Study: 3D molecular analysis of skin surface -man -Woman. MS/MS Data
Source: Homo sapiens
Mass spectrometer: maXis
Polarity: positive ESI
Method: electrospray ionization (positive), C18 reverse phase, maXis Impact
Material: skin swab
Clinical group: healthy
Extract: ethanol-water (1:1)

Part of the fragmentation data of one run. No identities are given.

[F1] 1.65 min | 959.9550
255.1166 : 21 | 490.8111 : 19 | 709.5363 : 27 | 715.3747 : 26 | 721.0767 : 17 | 737.1725 : 21 | 776.1667 : 24 | 799.9960 : 23 | 801.9055 : 19 | 805.9122 : 16 | 814.1258 : 40 | 828.8892 : 26 | 923.4097 : 17 | 959.9636 : 100

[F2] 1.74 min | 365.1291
179.1281 : 59 | 196.0191 : 81 | 243.0986 : 56 | 253.1208 : 100 | 263.0064 : 80 | 288.2277 : 87 | 295.0458 : 63 | 323.2047 : 76 | 327.9884 : 63 | 342.2298 : 67 | 347.4114 : 68 | 354.6605 : 80 | 355.2643 : 68 | 359.2632 : 61

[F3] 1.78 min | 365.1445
220.8015 : 77 | 225.0121 : 71 | 226.8339 : 96 | 233.0692 : 67 | 236.0015 : 92 | 243.1080 : 94 | 281.1789 : 98 | 281.2690 : 73 | 320.0459 : 85 | 343.1805 : 67 | 346.1291 : 90 | 350.8365 : 71 | 363.2391 : 100 | 363.2656 : 67

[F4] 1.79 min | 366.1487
228.9100 : 92 | 234.0791 : 72 | 253.1462 : 100 | 257.1711 : 82 | 276.0164 : 70 | 298.0105 : 80 | 298.7772 : 78 | 300.8690 : 80 | 307.1257 : 78 | 321.1221 : 60 | 325.1865 : 66 | 326.0916 : 56 | 332.3680 : 66 | 350.0988 : 60

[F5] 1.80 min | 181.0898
97.9703 : 39 | 107.0558 : 40 | 128.9397 : 34 | 139.9642 : 13 | 141.9569 : 100 | 142.9658 : 42 | 146.9435 : 39 | 159.9740 : 47 | 164.9481 : 33 | 179.1388 : 41

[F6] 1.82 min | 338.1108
145.1801 : 59 | 179.0667 : 54 | 193.8427 : 29 | 196.2360 : 46 | 250.9056 : 41 | 276.1285 : 62 | 314.8923 : 57 | 336.0388 : 67 | 338.1120 : 100

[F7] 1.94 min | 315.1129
105.0307 : 32 | 107.0844 : 26 | 121.0632 : 35 | 149.0608 : 100 | 149.1349 : 10 | 191.9052 : 30 | 197.0119 : 29 | 210.8834 : 29 | 227.1995 : 31 | 234.0758 : 15 | 260.9090 : 35 | 274.9953 : 19 | 297.1998 : 38 | 298.1166 : 21

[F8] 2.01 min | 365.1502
190.9965 : 53 | 243.1017 : 68 | 261.0925 : 100 | 300.0513 : 64 | 321.2076 : 55 | 338.6786 : 68 | 340.1233 : 59 | 341.8175 : 32 | 342.1304 : 25

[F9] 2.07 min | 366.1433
75.0646 : 31 | 138.9795 : 32 | 142.9946 : 18 | 206.8255 : 24 | 218.9248 : 21 | 221.0207 : 18 | 223.0849 : 18 | 273.8816 : 19 | 304.8840 : 22 | 306.0354 : 19 | 310.0246 : 18 | 325.1547 : 17 | 355.3323 : 21 | 366.1444 : 100

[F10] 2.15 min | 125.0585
105.9487 : 13 | 107.0846 : 25 | 123.0423 : 100

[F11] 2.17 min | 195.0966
129.0098 : 46 | 129.0708 : 38 | 135.0562 : 100 | 137.0643 : 75 | 145.9272 : 44 | 149.0112 : 39 | 164.9839 : 38 | 169.1229 : 46 | 175.0205 : 48

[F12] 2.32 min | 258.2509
134.1464 : 88 | 163.0697 : 88 | 197.0402 : 100 | 197.1324 : 23 | 217.0000 : 63 | 220.2164 : 92 | 238.2266 : 50 | 239.1583 : 50
